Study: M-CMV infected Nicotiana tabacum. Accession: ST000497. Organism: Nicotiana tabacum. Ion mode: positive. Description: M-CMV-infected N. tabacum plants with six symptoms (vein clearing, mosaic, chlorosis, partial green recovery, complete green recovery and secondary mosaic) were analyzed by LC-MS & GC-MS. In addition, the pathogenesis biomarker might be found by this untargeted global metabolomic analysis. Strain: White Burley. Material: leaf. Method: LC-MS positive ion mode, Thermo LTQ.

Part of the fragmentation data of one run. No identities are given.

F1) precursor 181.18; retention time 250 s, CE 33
131.99,6
133.02,68
133.95,100
135.05,25
148.97,3
161.03,2
162.02,4
162.95,10

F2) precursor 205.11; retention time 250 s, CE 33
135.06,2
149.07,13
159.00,4
168.98,5
170.02,37
172.79,2
173.97,4
176.97,3
186.16,30
187.00,100
188.09,8
190.03,15
191.10,5
203.15,2
205.29,10

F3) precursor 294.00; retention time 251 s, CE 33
277.01,100

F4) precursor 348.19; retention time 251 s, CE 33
209.11,9
227.23,3
312.98,13
331.01,100

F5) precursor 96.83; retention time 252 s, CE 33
78.92,1
97.00,100

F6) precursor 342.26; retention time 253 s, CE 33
325.12,100

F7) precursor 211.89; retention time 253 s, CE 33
195.01,100

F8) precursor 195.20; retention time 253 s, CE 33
133.15,14
134.03,100
134.99,27

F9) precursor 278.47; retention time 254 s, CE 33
90.92,4
104.96,4
117.04,5
148.92,98
155.03,4
191.17,4
195.12,6
204.85,100
223.08,6
233.07,36
234.12,5

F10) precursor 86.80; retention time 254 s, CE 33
58.89,1
86.80,100

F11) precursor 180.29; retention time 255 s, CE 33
132.04,11
133.06,75
134.03,100
135.02,17
147.96,3
161.00,5
162.13,8
163.05,48

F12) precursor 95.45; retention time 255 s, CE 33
94.79,46
95.91,100

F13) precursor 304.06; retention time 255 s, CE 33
199.06,20
285.36,5
286.82,100

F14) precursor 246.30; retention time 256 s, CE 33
87.90,14
101.94,12
105.91,16
202.22,6
228.22,100
229.20,18

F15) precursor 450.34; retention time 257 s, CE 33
433.26,100

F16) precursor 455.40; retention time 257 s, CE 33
257.28,2
293.15,3
311.33,7
327.23,100
328.36,7
367.18,15
381.28,3
385.49,8
411.26,44
412.36,4
424.01,3
436.35,6
437.38,6
438.08,3

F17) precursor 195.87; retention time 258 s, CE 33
133.94,19
135.02,9
163.15,44
163.89,100
166.91,2
177.10,11
177.99,8
178.93,4
181.73,6

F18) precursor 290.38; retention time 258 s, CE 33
228.28,100
229.32,14
272.33,12
273.38,2

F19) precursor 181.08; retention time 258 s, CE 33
131.91,8
133.00,72
134.03,100
135.00,19
149.02,3
161.05,3
162.12,5
163.10,18

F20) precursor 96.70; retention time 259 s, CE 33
95.83,100
96.96,68

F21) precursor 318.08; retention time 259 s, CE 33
120.99,3
127.05,2
144.87,10
167.08,7
184.42,6
185.04,60
207.14,2
247.10,59
265.15,90
271.29,3
272.15,2
283.03,100
285.15,4
286.31,3
287.25,4
289.40,6
299.41,14
300.34,11
301.24,4

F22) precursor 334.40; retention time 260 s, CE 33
228.31,54
229.35,8
272.37,100
273.30,16
316.47,16
317.41,4

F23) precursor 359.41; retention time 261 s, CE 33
312.44,13
313.32,100
314.29,17
316.26,5
317.23,25
318.20,4

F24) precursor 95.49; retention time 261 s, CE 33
94.93,43
95.89,100

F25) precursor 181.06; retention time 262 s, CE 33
132.02,7
133.01,73
134.00,100
135.04,19
148.93,5
160.92,2
161.90,5
162.94,23
163.99,2

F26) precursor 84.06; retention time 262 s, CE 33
83.04,5
83.94,100

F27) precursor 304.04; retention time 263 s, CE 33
111.01,2
199.05,20
285.15,5
286.22,10
286.87,100

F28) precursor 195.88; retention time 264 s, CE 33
134.12,4
135.05,2
162.89,20
163.82,100
168.03,4
177.14,6
178.07,6
179.11,4
181.95,4

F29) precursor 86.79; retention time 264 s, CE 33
69.06,1
86.96,100

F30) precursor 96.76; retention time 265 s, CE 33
95.89,100
96.83,69

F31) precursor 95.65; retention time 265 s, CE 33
67.99,1
95.84,100

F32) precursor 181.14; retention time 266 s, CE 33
132.04,8
133.06,76
134.05,100
135.02,24
148.98,4
160.81,3
162.03,5
162.96,20
164.06,2

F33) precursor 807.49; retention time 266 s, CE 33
492.46,3
522.33,6
613.41,41
645.38,100
652.32,5
684.49,20
774.84,3
775.47,60

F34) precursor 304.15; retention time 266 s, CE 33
199.13,18
285.26,9
286.84,100

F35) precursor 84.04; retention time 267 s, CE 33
55.01,1
83.83,100

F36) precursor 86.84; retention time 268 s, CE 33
68.98,1
70.01,1
86.85,100

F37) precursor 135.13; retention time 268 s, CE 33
88.95,96
90.76,2
102.83,3
107.03,5
117.08,4
135.02,100

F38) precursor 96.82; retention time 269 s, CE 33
95.86,100
96.78,69

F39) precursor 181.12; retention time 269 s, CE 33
132.06,8
133.04,75
134.06,100
135.10,26
148.87,4
160.97,3
162.02,5
163.03,23
163.97,3

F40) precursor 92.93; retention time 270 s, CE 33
59.79,1
60.91,40
73.72,3
74.91,2
92.92,100

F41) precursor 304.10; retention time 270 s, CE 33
199.20,23
285.44,12
286.37,19
286.98,100

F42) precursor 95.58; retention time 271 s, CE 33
94.91,44
95.99,100

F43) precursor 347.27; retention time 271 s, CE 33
328.69,8
330.14,100

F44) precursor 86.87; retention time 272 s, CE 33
68.96,1
86.95,100

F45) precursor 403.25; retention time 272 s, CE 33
190.07,18
208.24,5
216.13,7
233.08,3
234.10,63
235.15,5
312.55,2
313.21,17
314.14,3
339.27,5
356.44,10
357.20,58
358.29,11
359.27,25
360.23,3
384.41,10
385.35,100
386.43,12

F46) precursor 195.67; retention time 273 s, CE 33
134.04,2
135.13,2
162.98,28
163.95,100
167.12,3
168.16,2
177.10,10
178.06,7
179.08,4
181.61,6

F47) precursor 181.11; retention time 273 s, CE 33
132.08,8
132.93,68
133.95,100
135.04,22
149.02,5
161.03,3
162.08,6
163.03,24
164.14,3

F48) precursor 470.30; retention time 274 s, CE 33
453.33,100

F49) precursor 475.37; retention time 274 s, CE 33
277.17,5
301.59,4
302.56,11
309.52,17
327.19,4
328.31,9
347.18,10
370.61,7
387.12,4
405.31,30
406.00,4
407.89,4
422.30,7
431.23,32
432.48,11
443.06,16
444.05,12
454.31,4
456.35,19
457.46,100
458.48,25
465.32,5

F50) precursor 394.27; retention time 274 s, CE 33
191.09,11
209.20,87
377.14,100

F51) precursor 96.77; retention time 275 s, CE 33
95.95,100
97.01,69

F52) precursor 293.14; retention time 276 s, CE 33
217.17,5
219.18,100
220.16,8
275.19,6

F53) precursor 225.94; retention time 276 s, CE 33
209.05,100

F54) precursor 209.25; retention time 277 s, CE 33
132.96,29
134.00,100
135.00,70
135.93,10

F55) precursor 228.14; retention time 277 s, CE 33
209.18,3
210.07,100
211.09,4

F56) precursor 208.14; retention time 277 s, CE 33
132.13,4
132.94,53
133.90,100
135.01,20

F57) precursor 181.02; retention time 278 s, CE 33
131.90,6
133.00,69
134.06,100
135.02,24
160.78,2
161.98,5
163.03,7

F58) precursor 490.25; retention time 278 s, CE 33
473.26,100

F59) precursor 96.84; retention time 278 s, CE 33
95.90,100
96.86,70

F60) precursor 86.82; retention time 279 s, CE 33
69.01,1
86.85,100

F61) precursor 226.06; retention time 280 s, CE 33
158.89,4
193.03,2
207.16,5
208.33,16
209.11,100

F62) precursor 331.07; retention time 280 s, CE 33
121.97,13
135.05,5
194.20,4
202.24,4
257.28,8
265.27,5
266.39,5
268.25,6
284.16,12
285.13,4
287.20,7
288.29,4
294.37,4
295.30,17
298.38,20
299.36,9
300.25,4
303.25,4
311.17,5
312.33,45
313.35,100
314.27,47

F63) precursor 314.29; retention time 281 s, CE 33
133.13,8
133.98,38
135.01,59
191.15,5
192.10,100
193.10,41
194.21,4
282.35,4
